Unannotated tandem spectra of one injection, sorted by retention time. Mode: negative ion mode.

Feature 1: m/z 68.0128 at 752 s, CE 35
(50.0024,36)
(53.0056,1)
(56.9059,1)
(64.6370,1)
(65.9974,3)
(68.0130,100)

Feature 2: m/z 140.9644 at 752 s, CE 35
(63.9612,6)
(74.9926,100)

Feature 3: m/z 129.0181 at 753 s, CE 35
(62.0457,5)
(80.0843,4)
(85.0283,100)
(129.0182,7)

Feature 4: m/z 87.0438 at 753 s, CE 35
(53.4250,4)
(55.0725,5)
(55.2094,4)
(65.5818,4)
(67.5851,5)
(68.1310,5)
(70.3140,5)
(73.4731,6)
(76.7074,5)
(76.8551,7)
(85.4667,5)
(87.0439,100)

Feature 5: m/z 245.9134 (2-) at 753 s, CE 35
(54.4990,6)
(57.7217,6)
(62.7218,7)
(67.4649,7)
(68.2786,7)
(70.2544,7)
(74.9926,46)
(75.9933,12)
(79.1456,7)
(81.1308,7)
(85.3615,7)
(87.3801,8)
(94.7107,7)
(109.3435,7)
(124.4574,7)
(138.0220,100)
(142.4566,8)
(184.1385,7)
(205.2994,8)
(219.9340,30)
(220.4345,15)
(227.0165,9)
(228.9499,12)
(232.9231,90)
(233.4245,33)
(241.4413,16)
(241.9405,25)
(245.9134,16)
(252.9157,8)
(254.9300,12)
(256.3099,8)
(317.1887,8)
(338.8961,12)
(392.5471,9)

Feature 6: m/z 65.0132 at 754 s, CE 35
(64.0055,2)
(64.9690,2)
(65.0133,100)

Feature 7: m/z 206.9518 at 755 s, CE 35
(74.9926,2)
(126.9040,1)
(132.9833,6)
(188.9409,1)
(206.9518,100)

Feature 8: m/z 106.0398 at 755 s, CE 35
(59.9953,1)
(64.0181,10)
(65.0133,15)
(79.0291,1)
(87.9242,1)
(102.9219,1)
(103.9191,2)
(106.0399,100)

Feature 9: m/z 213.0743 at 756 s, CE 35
(63.9613,10)
(64.9691,21)
(65.9685,2)
(66.9649,1)
(92.0493,3)
(93.0527,3)
(136.0429,2)
(137.0466,1)
(141.0007,4)
(142.0043,4)
(146.0969,1)
(147.0999,7)
(148.1123,2)
(149.1156,12)
(156.0115,1)
(157.0152,2)
(213.0781,100)

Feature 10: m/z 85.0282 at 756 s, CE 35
(53.5435,2)
(53.8572,2)
(53.8813,2)
(56.4157,2)
(67.6197,2)
(70.4208,2)
(73.6041,2)
(73.7603,2)
(78.8027,2)
(85.0283,100)

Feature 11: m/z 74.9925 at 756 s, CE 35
(74.9926,100)

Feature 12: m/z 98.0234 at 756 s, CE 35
(64.9048,2)
(68.8998,2)
(70.0286,2)
(98.0235,100)

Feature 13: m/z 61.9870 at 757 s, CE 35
(61.9872,100)
(61.9952,21)

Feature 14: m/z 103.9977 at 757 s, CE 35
(60.0079,100)
(80.9775,16)
(101.9510,16)
(101.9550,18)

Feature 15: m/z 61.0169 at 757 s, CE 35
(60.9919,100)

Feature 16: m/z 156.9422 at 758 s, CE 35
(65.0133,3)
(74.9925,15)
(78.9720,2)
(79.9799,2)
(84.0079,3)
(85.0112,3)
(90.9701,100)
(92.0493,4)
(93.0527,23)
(113.0425,6)
(115.0289,3)
(130.0400,9)
(133.9840,7)
(156.9425,5)

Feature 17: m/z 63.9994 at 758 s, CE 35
(62.9961,1)
(63.9612,5)
(63.9914,100)
(63.9994,24)

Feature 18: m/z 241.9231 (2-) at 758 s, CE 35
(59.3222,10)
(59.6068,12)
(64.6789,12)
(67.3701,11)
(70.3056,11)
(74.9926,71)
(80.6881,11)
(88.7294,10)
(90.7947,13)
(102.1142,10)
(114.4327,12)
(119.8704,11)
(175.9743,20)
(202.9544,11)
(215.9431,45)
(216.4435,31)
(221.8968,13)
(225.1484,11)
(228.9046,25)
(228.9332,60)
(229.4337,34)
(241.9225,100)
(284.7648,11)
(324.6461,13)
(431.8294,15)

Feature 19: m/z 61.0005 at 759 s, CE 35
(60.9919,100)

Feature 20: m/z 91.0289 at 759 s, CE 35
(50.0025,27)
(67.9455,6)
(74.0355,6)
(74.0838,6)
(74.9896,73)
(75.9608,7)
(80.9579,7)
(91.0290,100)

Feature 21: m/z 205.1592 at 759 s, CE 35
(74.9926,1)
(148.9606,1)
(164.9335,1)
(189.1280,1)
(205.1593,100)

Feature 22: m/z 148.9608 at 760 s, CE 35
(74.9925,58)
(75.9932,2)
(106.0399,2)
(148.9609,100)

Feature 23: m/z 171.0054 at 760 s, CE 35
(78.9578,100)
(96.9684,7)
(171.0057,14)

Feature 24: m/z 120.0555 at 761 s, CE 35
(61.9871,5)
(65.0134,4)
(65.9973,3)
(68.0569,1)
(79.0289,4)
(94.9917,4)
(113.0637,1)
(120.0556,100)

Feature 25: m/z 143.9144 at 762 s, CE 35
(74.0234,4)
(99.9246,100)
(143.9146,9)

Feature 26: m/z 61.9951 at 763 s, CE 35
(61.9871,100)
(61.9951,21)

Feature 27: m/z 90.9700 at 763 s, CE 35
(50.0024,3)
(59.9660,1)
(73.9761,1)
(73.9975,1)
(74.8735,1)
(74.9895,8)
(88.8942,1)
(90.9701,100)

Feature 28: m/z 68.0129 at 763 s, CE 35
(50.0024,35)
(50.9263,1)
(65.9973,3)
(68.0129,100)

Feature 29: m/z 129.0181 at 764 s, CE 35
(78.9417,2)
(85.0283,100)
(110.9212,2)
(129.0183,5)

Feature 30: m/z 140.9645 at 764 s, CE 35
(63.9612,6)
(74.9925,100)
(75.9933,2)
(140.9648,2)

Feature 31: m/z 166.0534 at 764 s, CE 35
(74.9926,2)
(79.9561,51)
(80.9639,4)
(81.0446,1)
(82.0397,2)
(90.0086,1)
(97.0392,2)
(122.0317,2)
(124.0506,2)
(166.0535,100)

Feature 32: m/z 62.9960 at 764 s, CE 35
(60.9918,1)
(62.9961,100)

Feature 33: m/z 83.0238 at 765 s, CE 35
(65.0133,1)
(83.0238,100)

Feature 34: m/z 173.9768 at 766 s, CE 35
(65.0132,3)
(74.9926,37)
(75.0268,2)
(75.9934,4)
(76.9902,10)
(90.9701,5)
(91.0288,3)
(92.0243,2)
(106.0397,5)
(132.0555,3)
(132.9832,3)
(133.0396,3)
(133.0509,5)
(134.0350,10)
(134.9807,47)
(148.0505,7)
(148.9609,100)
(149.9616,3)
(152.9699,2)
(152.9824,4)
(156.9431,5)
(157.0330,3)
(157.0514,2)

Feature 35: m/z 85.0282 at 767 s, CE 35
(51.4245,1)
(52.4744,1)
(62.8360,1)
(64.7318,1)
(66.5697,1)
(70.3893,1)
(73.4541,1)
(73.4685,1)
(73.4839,1)
(73.4978,1)
(73.5271,1)
(75.4263,1)
(80.3411,1)
(85.0283,100)

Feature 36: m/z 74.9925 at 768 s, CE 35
(59.9661,1)
(74.9926,100)

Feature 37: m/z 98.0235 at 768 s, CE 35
(59.2718,3)
(59.4889,3)
(64.6226,3)
(64.6941,4)
(65.4188,4)
(67.4486,4)
(73.3752,3)
(79.2758,3)
(81.7578,3)
(96.3727,3)
(98.0235,100)

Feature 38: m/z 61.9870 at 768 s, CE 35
(61.9871,100)
(61.9951,21)

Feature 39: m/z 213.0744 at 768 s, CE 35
(63.9612,10)
(64.9691,20)
(65.9684,1)
(66.9648,1)
(92.0494,3)
(93.0527,4)
(136.0428,2)
(137.0463,2)
(141.0006,3)
(142.0042,5)
(146.0966,1)
(147.0999,7)
(148.1123,1)
(149.1156,12)
(156.0117,1)
(157.0152,2)
(213.0780,100)

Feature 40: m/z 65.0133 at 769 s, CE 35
(63.9613,1)
(64.0055,2)
(64.9691,2)
(65.0133,100)

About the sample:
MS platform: Q Exactive
Preparation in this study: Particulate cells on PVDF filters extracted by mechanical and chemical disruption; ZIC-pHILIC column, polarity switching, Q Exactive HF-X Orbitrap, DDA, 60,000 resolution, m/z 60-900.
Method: HILIC negative mode DDA
Material: standard mix of compounds in water
Run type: standard
Run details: chromatography: HILIC; SeQuant ZIC- pHILIC (150 x 2.1mm,5um); sample source: Standards
Project: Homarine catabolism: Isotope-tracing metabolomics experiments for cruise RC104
